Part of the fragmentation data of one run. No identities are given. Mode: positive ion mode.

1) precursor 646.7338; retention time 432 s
m/z  Intensität
89.0573  217
133.0855  133
168.1026  87
177.1101  115
188.1059  77
232.1306  85
643.4356  79
643.7622  87
645.0770  164
646.7333  1000

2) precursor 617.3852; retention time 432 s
m/z  Intensität
89.0580  78
133.0849  46
166.0906  47
177.1095  53
188.1046  37
540.0081  75
610.0538  53
610.3888  41
615.7301  156
617.3835  1000

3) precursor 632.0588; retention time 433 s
m/z  Intensität
80.0520  54
89.0580  79
133.0836  71
166.0896  71
177.1123  78
188.1020  52
628.4076  76
628.9056  114
630.4084  118
632.0582  1000

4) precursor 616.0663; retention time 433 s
m/z  Intensität
89.0579  482
133.0860  576
166.0907  375
177.1108  452
188.1040  277
210.1148  287
610.0493  338
610.3896  289
612.9113  345
616.0651  1000

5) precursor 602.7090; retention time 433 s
m/z  Intensität
89.0576  75
133.0843  71
166.0899  54
177.1110  50
188.1048  38
595.3795  53
595.7110  32
600.6988  44
601.0529  115
602.7075  1000

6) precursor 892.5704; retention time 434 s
m/z  Intensität
89.0579  39
133.0837  36
283.2611  102
284.2640  22
377.2106  16
860.0610  17
889.5566  33
890.0919  173
890.5882  169
892.5677  1000

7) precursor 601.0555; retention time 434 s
m/z  Intensität
89.0569  623
133.0847  413
166.0888  310
177.1118  455
188.1022  371
333.1869  289
595.3788  429
595.7141  329
596.0466  314
601.0536  1000

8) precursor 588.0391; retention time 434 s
m/z  Intensität
89.0575  130
133.0841  105
144.0768  48
166.0891  38
177.1131  84
584.8793  39
585.3857  49
586.0334  45
586.3708  80
588.0322  1000

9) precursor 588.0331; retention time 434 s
m/z  Intensität
89.0577  52
133.0843  59
177.1114  38
188.1040  57
580.7025  35
581.0389  47
584.8844  39
586.0292  59
586.3773  104
588.0317  1000

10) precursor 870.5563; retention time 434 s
m/z  Intensität
89.0572  44
133.0845  43
283.2635  82
446.3337  104
866.5339  21
867.5391  29
867.6058  33
868.0749  180
868.5778  188
870.5547  1000

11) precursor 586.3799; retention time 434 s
m/z  Intensität
89.0575  524
133.0849  578
144.0768  348
166.0911  359
177.1133  448
344.2553  280
580.7109  263
581.0378  390
584.3825  1000
586.3832  507

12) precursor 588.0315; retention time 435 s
m/z  Intensität
89.0574  81
117.0904  46
133.0857  74
144.0798  47
175.1330  41
177.1155  54
581.0377  43
586.0274  69
586.3765  53
588.0308  1000

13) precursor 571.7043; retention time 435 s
m/z  Intensität
89.0580  818
133.0849  1000
166.0877  694
177.1099  728
210.1149  378
232.1293  497
254.1425  456
566.0361  378
566.3627  476
571.6964  770

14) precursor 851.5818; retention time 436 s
m/z  Intensität
283.2669  22
847.5853  22
847.6521  17
848.0725  17
848.5403  1000
848.6666  19
848.9585  18
849.0434  795
849.5463  484
850.0441  168

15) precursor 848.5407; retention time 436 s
m/z  Intensität
115.1111  41
133.0873  38
173.1517  35
283.2618  133
816.0374  48
845.5238  49
846.0687  132
846.5641  248
846.6513  208
848.5410  1000

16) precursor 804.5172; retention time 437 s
m/z  Intensität
89.0574  15
133.0846  27
177.1113  27
184.0720  15
221.1386  16
283.2640  59
794.0266  18
802.0374  249
802.5389  260
804.5148  1000

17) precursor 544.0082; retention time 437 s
m/z  Intensität
89.0580  124
133.0840  81
144.0758  45
166.0925  34
177.1108  55
188.1035  41
210.1166  62
541.9990  48
542.3378  55
544.0053  1000

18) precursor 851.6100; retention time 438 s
m/z  Intensität
847.6561  14
848.5500  10
848.6635  9
849.0469  8
851.6093  1000

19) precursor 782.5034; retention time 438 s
m/z  Intensität
89.0580  21
133.0848  23
177.1118  23
283.2645  25
772.0136  16
779.4936  22
779.5460  26
780.0248  167
780.5253  116
782.5020  1000

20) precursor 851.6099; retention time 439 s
m/z  Intensität
847.6592  12
848.6617  7
851.6091  1000

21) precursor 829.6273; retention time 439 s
m/z  Intensität
101.0941  72
115.1107  661
117.0888  152
173.1532  1000
174.1575  113
175.1321  72
231.1959  499
289.2364  144
347.2782  83
829.6254  80

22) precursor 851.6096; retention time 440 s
m/z  Intensität
847.6554  13
848.6585  7
851.6096  1000

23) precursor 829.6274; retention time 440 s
m/z  Intensität
101.0947  74
115.1106  556
117.0900  141
173.1532  1000
174.1569  123
175.1321  98
231.1953  389
233.1749  70
289.2374  99
829.6282  83

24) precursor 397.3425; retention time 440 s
m/z  Intensität
113.0699  43
114.0536  365
115.0567  18
131.0805  1000
132.0832  49
310.3105  10
397.3427  972

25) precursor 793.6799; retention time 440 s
m/z  Intensität
113.0690  12
114.0537  120
131.0805  441
132.0827  28
397.3423  1000
398.3454  277
399.3482  29

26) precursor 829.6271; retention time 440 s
m/z  Intensität
101.0942  80
115.1104  590
117.0896  115
173.1533  1000
174.1568  127
175.1327  66
231.1950  361
232.1996  61
289.2374  127
829.6253  71

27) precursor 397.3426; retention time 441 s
m/z  Intensität
113.0695  37
114.0535  332
115.0562  18
131.0804  1000
132.0833  55
397.3424  983

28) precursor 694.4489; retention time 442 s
m/z  Intensität
89.0579  27
133.0843  29
177.1120  25
683.4586  22
683.9510  16
691.4393  15
691.4938  26
691.9712  147
692.4746  121
694.4488  1000

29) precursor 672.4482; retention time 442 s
m/z  Intensität
89.0577  302
133.0843  441
177.1120  394
221.1381  173
243.1513  150
265.1645  123
283.2636  178
661.4409  165
669.9557  1000
670.4592  718

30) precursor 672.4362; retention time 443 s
m/z  Intensität
89.0574  31
133.0845  32
177.1118  40
221.1396  11
661.4498  22
661.9453  22
662.4465  14
669.9564  129
670.4586  99
672.4348  1000

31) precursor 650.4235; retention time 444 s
m/z  Intensität
89.0582  33
133.0849  40
177.1109  24
221.1380  17
639.4324  28
639.9332  24
647.4714  18
647.9425  124
648.4466  99
650.4221  1000

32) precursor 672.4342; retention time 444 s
m/z  Intensität
89.0586  36
133.0853  36
144.0752  22
177.1105  18
221.1391  21
661.4440  25
661.9447  21
669.9607  115
670.4587  122
672.4353  1000

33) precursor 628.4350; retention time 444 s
m/z  Intensität
89.0578  676
133.0846  1000
177.1123  737
199.1247  376
221.1386  411
265.1666  191
283.2635  246
617.4183  265
625.9315  668
626.4315  474

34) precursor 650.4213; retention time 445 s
m/z  Intensität
89.0565  27
133.0841  31
166.0881  15
639.4288  42
639.9291  19
647.4146  15
647.4634  16
647.9435  118
648.4435  108
650.4219  1000

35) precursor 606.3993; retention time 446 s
m/z  Intensität
89.0575  35
133.0851  49
155.0981  14
177.1117  33
221.1377  24
595.4044  30
595.9058  24
603.9175  74
604.4191  65
606.3956  1000

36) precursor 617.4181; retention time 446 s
m/z  Intensität
89.0580  976
133.0849  639
166.0897  526
177.1099  499
188.1010  379
477.9880  467
540.0048  790
558.0153  401
614.3838  566
615.4229  1000

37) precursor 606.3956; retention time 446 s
m/z  Intensität
89.0576  34
133.0849  32
177.1112  32
210.1160  12
221.1385  13
595.4022  39
595.9085  31
603.9174  102
604.4209  76
606.3956  1000

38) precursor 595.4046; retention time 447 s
m/z  Intensität
89.0577  913
133.0849  1000
144.0760  364
166.0899  488
177.1119  609
188.1028  574
210.1172  496
232.1304  360
254.1419  323
592.3693  474

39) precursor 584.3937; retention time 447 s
m/z  Intensität
89.0576  690
133.0849  953
155.0991  257
177.1123  702
199.1247  316
221.1374  299
573.3929  603
573.8932  483
581.9052  1000
582.4052  852

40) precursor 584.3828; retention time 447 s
m/z  Intensität
89.0574  28
133.0850  34
177.1115  34
210.1163  14
221.1397  15
573.3930  35
573.8929  24
581.9036  63
582.4052  54
584.3821  1000

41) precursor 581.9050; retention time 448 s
m/z  Intensität
89.0585  533
133.0845  390
177.1115  359
210.1166  198
232.1279  280
254.1431  182
276.1562  190
573.3893  683
573.8920  469
581.9023  1000

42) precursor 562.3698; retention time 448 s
m/z  Intensität
89.0578  37
133.0851  38
177.1114  36
221.1382  18
439.2523  15
551.3787  31
551.8817  25
559.8908  44
560.3926  31
562.3689  1000

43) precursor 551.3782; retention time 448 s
m/z  Intensität
85.0990  230
89.0574  1000
133.0854  796
144.0767  558
166.0898  668
177.1112  389
188.1033  732
210.1166  403
232.1298  456
344.2557  272

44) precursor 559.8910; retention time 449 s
m/z  Intensität
89.0577  605
133.0854  493
166.0894  337
177.1133  366
232.1283  340
254.1409  289
439.2503  314
551.3784  864
551.8793  669
559.8904  1000

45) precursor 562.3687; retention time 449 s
m/z  Intensität
89.0581  25
133.0852  25
166.0891  17
177.1124  15
439.2536  17
551.3788  31
551.8821  33
559.8911  47
560.3924  33
562.3690  1000

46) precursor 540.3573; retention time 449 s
m/z  Intensität
89.0581  53
133.0842  44
155.0981  22
177.1113  37
221.1385  17
529.3661  25
529.8657  22
537.8758  21
538.4565  33
540.3557  1000

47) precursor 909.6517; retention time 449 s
m/z  Intensität
905.7077  11
906.7033  8
909.6520  1000

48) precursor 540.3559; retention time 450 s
m/z  Intensität
89.0583  27
133.0842  25
177.1103  26
417.2383  21
529.3659  33
529.8665  29
537.8796  28
538.3785  19
538.4566  39
540.3554  1000

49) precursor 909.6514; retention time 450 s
m/z  Intensität
905.7020  10
906.7077  6
909.6517  1000

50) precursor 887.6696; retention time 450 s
m/z  Intensität
115.1106  623
117.0896  182
173.1536  1000
174.1556  138
175.1338  100
231.1953  455
232.1985  83
289.2372  136
347.2783  90
887.6699  100

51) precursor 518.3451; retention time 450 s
m/z  Intensität
89.0583  50
133.0847  54
155.0995  17
177.1122  26
188.1012  17
395.2221  23
507.3499  23
507.8528  23
515.8605  16
518.3423  1000

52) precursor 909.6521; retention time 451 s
m/z  Intensität
905.6998  18
906.7070  10
909.6519  1000

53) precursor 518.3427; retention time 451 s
m/z  Intensität
89.0582  28
133.0851  32
144.0764  14
177.1124  23
254.1424  15
395.2239  24
507.3481  26
507.8555  23
516.3668  15
518.3427  1000

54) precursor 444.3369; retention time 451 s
m/z  Intensität
99.0794  55
101.0945  70
108.0842  66
115.1098  260
117.0895  1000
118.0923  96
173.1536  166
175.1326  436
233.1750  164
291.2176  63

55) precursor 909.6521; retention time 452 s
m/z  Intensität
905.6985  18
906.6998  8
909.6519  1000

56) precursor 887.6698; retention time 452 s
m/z  Intensität
115.1105  636
117.0897  156
173.1532  1000
174.1568  124
175.1325  82
231.1952  450
232.1989  68
289.2360  167
347.2783  78
887.6675  82

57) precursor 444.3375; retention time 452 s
m/z  Intensität
99.0796  72
115.0735  89
115.1103  288
117.0900  1000
118.0930  56
173.1527  192
175.1324  565
233.1739  211
291.2170  62
427.3581  51

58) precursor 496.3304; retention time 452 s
m/z  Intensität
89.0577  48
133.0838  36
155.1000  20
166.0900  29
177.1102  28
188.1049  22
373.2135  34
485.8421  19
493.3246  20
496.3300  1000

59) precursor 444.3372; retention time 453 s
m/z  Intensität
101.0945  78
115.0735  48
115.1106  364
117.0898  1000
118.0930  78
173.1533  179
175.1329  462
176.1357  71
233.1751  208
427.3587  53

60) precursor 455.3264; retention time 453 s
m/z  Intensität
81.0291  671
89.0589  153
115.1105  737
117.0893  279
133.0847  164
173.1530  1000
185.1346  383
214.1542  229
231.1952  226
429.2799  148

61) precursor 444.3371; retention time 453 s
m/z  Intensität
99.0784  80
101.0950  68
115.0727  67
115.1106  328
117.0904  1000
118.0936  106
173.1535  320
175.1326  527
233.1739  263
291.2169  94

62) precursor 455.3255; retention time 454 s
m/z  Intensität
81.0288  1000
115.1105  879
117.0895  359
133.0878  192
173.1529  886
185.1353  398
231.1926  260
452.3030  475
452.8064  794
453.3092  252

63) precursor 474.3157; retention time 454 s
m/z  Intensität
115.1110  16
301.2319  17
309.2768  23
351.2072  14
351.6994  25
430.3459  14
471.3447  15
471.8021  21
472.3679  20
474.3159  1000

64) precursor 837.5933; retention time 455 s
m/z  Intensität
184.0728  7
833.6390  12
834.6453  9
837.5932  1000

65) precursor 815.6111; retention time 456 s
m/z  Intensität
89.0583  500
133.0844  635
161.1140  173
177.1145  272
184.0723  1000
265.1643  161
812.5477  223
813.4960  197
813.6781  270
815.6129  963

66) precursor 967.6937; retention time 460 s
m/z  Intensität
963.7375  22
964.7397  7
967.6937  1000

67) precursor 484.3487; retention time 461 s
m/z  Intensität
81.0279  612
115.1109  1000
117.0886  204
173.1531  804
176.1388  159
185.1338  257
231.1960  457
369.2664  198
371.2431  175
387.2711  168

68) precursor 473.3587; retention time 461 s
m/z  Intensität
99.0780  162
115.1104  401
117.0892  1000
118.0931  128
173.1527  210
175.1320  659
233.1759  232
455.3801  102
471.3687  127
473.3651  131

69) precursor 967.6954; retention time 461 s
m/z  Intensität
963.7457  14
964.7473  8
967.6948  1000

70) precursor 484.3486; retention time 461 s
m/z  Intensität
81.0287  578
115.1101  834
117.0898  442
173.1534  1000
174.1532  135
175.1335  186
185.1340  565
214.1557  258
231.1943  318
243.1756  169

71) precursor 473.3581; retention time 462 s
m/z  Intensität
99.0787  85
108.0829  42
115.0742  84
115.1104  357
117.0895  1000
118.0928  69
173.1530  166
175.1328  513
233.1744  196
291.2160  45

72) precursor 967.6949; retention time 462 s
m/z  Intensität
963.7398  19
964.7465  9
967.6949  1000

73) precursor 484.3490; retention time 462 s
m/z  Intensität
81.0288  603
115.1105  861
117.0908  466
173.1532  1000
175.1313  143
185.1332  541
214.1559  429
231.1942  332
371.2419  155
429.2827  131

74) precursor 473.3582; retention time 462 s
m/z  Intensität
99.0782  42
101.0937  37
108.0851  35
115.0746  64
115.1106  313
117.0896  1000
173.1549  187
175.1327  422
233.1753  139
291.2165  44

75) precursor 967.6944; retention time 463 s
m/z  Intensität
963.7423  19
964.7462  7
967.6951  1000

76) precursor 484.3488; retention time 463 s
m/z  Intensität
81.0292  731
115.1104  993
117.0893  587
173.1533  1000
175.1341  176
185.1339  585
214.1549  281
231.1963  323
289.2360  138
429.2816  144

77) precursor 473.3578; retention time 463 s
m/z  Intensität
99.0788  70
101.0944  51
115.0745  73
115.1104  411
117.0896  1000
118.0928  73
173.1524  235
175.1326  578
233.1733  224
291.2182  55

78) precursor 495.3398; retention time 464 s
m/z  Intensität
81.0287  9
115.1093  13
173.1536  19
185.1327  10
214.1547  13
492.3285  7
492.8295  8
493.3301  5
495.3400  1000

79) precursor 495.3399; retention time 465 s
m/z  Intensität
81.0284  5
115.1109  17
173.1520  16
185.1351  5
214.1562  11
492.3266  9
492.8347  8
495.3400  1000

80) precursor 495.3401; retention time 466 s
m/z  Intensität
81.0277  9
115.1109  22
173.1524  20
185.1343  7
214.1541  7
243.1742  6
289.2322  6
311.2934  7
493.3630  6
495.3394  1000

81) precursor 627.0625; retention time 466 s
m/z  Intensität
89.0584  58
133.0855  41
144.0778  38
177.1110  46
188.1027  31
619.4053  33
624.0330  45
625.0742  95
625.4073  85
627.0609  1000

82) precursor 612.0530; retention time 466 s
m/z  Intensität
89.0570  65
133.0842  48
166.0904  49
177.1109  55
188.1021  35
221.1379  30
604.7214  25
605.0616  26
610.3989  84
612.0516  1000

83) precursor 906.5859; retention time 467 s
m/z  Intensität
89.0578  17
133.0875  11
177.1113  13
221.1357  17
243.1178  9
312.3004  11
873.5761  13
904.1030  121
904.6096  135
906.5823  1000

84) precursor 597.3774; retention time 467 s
m/z  Intensität
89.0581  60
133.0853  55
144.0751  41
166.0897  35
177.1107  56
188.1030  32
210.1162  30
232.1286  33
595.7246  65
597.3755  1000

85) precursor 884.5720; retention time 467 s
m/z  Intensität
87.0434  7
89.0575  14
133.0836  19
166.0915  7
177.1158  10
880.6085  49
881.6065  31
882.0931  128
882.5952  122
884.5708  1000

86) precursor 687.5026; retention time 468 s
m/z  Intensität
89.0582  9
117.0895  24
157.1059  8
175.1349  7
186.1218  16
233.1671  7
244.1639  11
273.1820  13
685.4782  25
687.5013  1000

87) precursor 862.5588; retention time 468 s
m/z  Intensität
89.0570  24
133.0857  15
144.0767  8
177.1121  9
221.1389  9
243.1487  9
852.0641  9
860.0810  129
860.5795  142
862.5577  1000

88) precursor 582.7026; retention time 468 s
m/z  Intensität
89.0573  55
133.0847  69
144.0771  28
166.0896  47
177.1088  32
188.1029  29
210.1162  24
575.3837  27
581.0467  46
582.7001  1000

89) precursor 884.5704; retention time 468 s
m/z  Intensität
133.0823  21
177.1118  20
851.5701  20
852.0643  48
879.6025  19
880.6082  449
881.6087  190
882.0913  105
882.5973  210
884.5717  1000

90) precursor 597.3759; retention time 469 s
m/z  Intensität
89.0581  75
133.0858  81
166.0915  40
177.1118  49
188.1033  34
577.4635  41
590.3817  40
594.4937  74
595.7194  59
597.3774  1000

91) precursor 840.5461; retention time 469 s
m/z  Intensität
89.0579  16
133.0855  24
177.1131  13
221.1383  13
265.1653  9
836.5800  47
837.5844  26
838.0652  165
838.5674  147
840.5433  1000

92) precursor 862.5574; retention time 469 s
m/z  Intensität
89.0571  15
133.0855  18
177.1117  17
311.2950  29
312.2970  19
829.5511  15
830.0573  15
860.0758  132
860.5825  173
862.5574  1000

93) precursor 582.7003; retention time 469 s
m/z  Intensität
89.0593  47
133.0863  43
144.0755  28
177.1136  48
188.1032  32
210.1165  33
358.2687  27
377.2159  28
581.0472  33
582.7005  1000

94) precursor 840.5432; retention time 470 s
m/z  Intensität
89.0581  17
133.0864  28
177.1119  19
184.0732  17
808.0375  18
836.5802  343
837.5863  151
838.0676  148
838.5697  186
840.5432  1000

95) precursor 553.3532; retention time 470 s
m/z  Intensität
89.0577  73
133.0854  79
144.0768  37
166.0895  51
177.1139  65
188.1016  43
232.1287  40
396.3576  36
551.6946  43
553.3493  1000

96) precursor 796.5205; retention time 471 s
m/z  Intensität
89.0585  23
133.0848  38
177.1121  36
199.1249  16
221.1377  20
792.5546  115
793.5563  46
794.0400  173
794.5419  190
796.5173  1000

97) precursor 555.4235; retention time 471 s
m/z  Intensität
89.0575  16
113.0686  13
130.0954  10
133.0832  9
177.1113  12
396.3577  23
397.3637  10
553.3491  430
553.6824  324
555.4236  1000

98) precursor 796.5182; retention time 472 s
m/z  Intensität
89.0574  13
133.0845  21
177.1122  17
764.0177  12
785.5255  17
792.5557  209
793.5578  93
794.0401  180
794.5426  188
796.5178  1000

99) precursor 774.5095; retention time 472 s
m/z  Intensität
89.0571  43
133.0845  43
177.1115  31
221.1383  24
265.1657  23
312.2985  19
763.5109  17
772.0249  152
772.5270  127
774.5042  1000

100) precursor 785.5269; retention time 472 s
m/z  Intensität
89.0574  409
133.0854  398
177.1124  312
254.1438  191
311.2941  1000
312.2990  179
341.3382  165
782.4906  352
782.9889  271
785.5247  392

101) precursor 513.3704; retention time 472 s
m/z  Intensität
81.0290  97
89.0573  28
115.1101  127
117.0895  57
133.0838  27
173.1528  138
185.1341  91
214.1557  61
231.1949  45
511.3969  1000

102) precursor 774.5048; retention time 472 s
m/z  Intensität
89.0576  15
133.0852  22
177.1113  22
221.1373  19
265.1652  10
763.5157  13
764.0127  16
772.0269  179
772.5285  182
774.5039  1000

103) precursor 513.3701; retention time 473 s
m/z  Intensität
81.0287  150
115.1102  178
117.0894  88
173.1533  235
175.1315  36
185.1340  134
214.1555  132
231.1953  91
243.1769  37
511.3969  1000

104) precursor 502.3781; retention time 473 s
m/z  Intensität
89.0573  94
101.0939  70
115.1104  414
117.0899  1000
133.0850  125
173.1539  208
175.1323  487
177.1108  82
233.1751  200
291.2158  76

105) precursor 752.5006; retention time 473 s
m/z  Intensität
89.0573  46
133.0854  64
177.1117  43
221.1395  37
243.1520  24
748.5296  178
749.5310  140
750.0121  144
750.5172  135
752.4914  1000

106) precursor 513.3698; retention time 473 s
m/z  Intensität
81.0289  729
115.1106  857
117.0893  442
173.1538  1000
175.1325  188
185.1344  684
214.1552  550
231.1951  360
243.1760  187
511.3974  792

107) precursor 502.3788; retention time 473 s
m/z  Intensität
99.0788  65
101.0938  65
115.0739  70
115.1104  462
117.0897  1000
118.0930  75
173.1532  245
175.1327  513
176.1366  61
233.1744  216

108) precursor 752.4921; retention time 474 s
m/z  Intensität
89.0582  30
133.0851  26
177.1126  19
221.1391  13
741.4968  21
748.5273  114
749.5297  85
750.0134  136
750.5164  143
752.4909  1000

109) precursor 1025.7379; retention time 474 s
m/z  Intensität
1021.7885  11
1022.7867  5
1025.7380  1000

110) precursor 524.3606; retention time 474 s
m/z  Intensität
81.0288  8
115.1100  19
173.1541  11
185.1362  9
214.1539  8
243.1748  7
524.3608  1000

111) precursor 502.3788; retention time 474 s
m/z  Intensität
99.0786  60
101.0949  76
115.0743  76
115.1105  430
117.0897  1000
118.0930  70
173.1531  268
175.1325  514
233.1750  237
291.2164  74

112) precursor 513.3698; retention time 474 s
m/z  Intensität
81.0290  667
115.1104  792
117.0900  390
173.1535  1000
175.1326  131
185.1339  540
214.1550  408
231.1954  322
233.1748  155
243.1753  159

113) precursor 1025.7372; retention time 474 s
m/z  Intensität
1021.7830  13
1022.7874  6
1025.7374  1000

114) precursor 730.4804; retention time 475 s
m/z  Intensität
89.0580  28
133.0845  43
177.1117  28
221.1382  20
243.1498  15
265.1643  14
719.4863  16
727.9988  143
728.5018  104
730.4773  1000

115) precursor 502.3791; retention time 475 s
m/z  Intensität
99.0788  76
101.0946  68
115.0741  76
115.1105  432
117.0896  1000
173.1531  297
175.1327  502
176.1362  57
233.1745  244
291.2175  78

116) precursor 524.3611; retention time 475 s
m/z  Intensität
81.0283  7
115.1104  19
173.1538  14
185.1348  6
214.1539  11
243.1766  7
272.1973  7
524.3608  1000

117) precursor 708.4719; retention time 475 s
m/z  Intensität
89.0575  47
133.0847  58
177.1125  42
199.1260  18
221.1383  29
704.5002  34
705.5020  46
705.9854  119
706.4887  102
708.4642  1000

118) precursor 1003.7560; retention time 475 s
m/z  Intensität
115.1104  530
117.0901  131
173.1532  1000
174.1560  107
175.1316  83
231.1953  495
233.1749  83
289.2374  171
347.2794  103
1003.7560  85
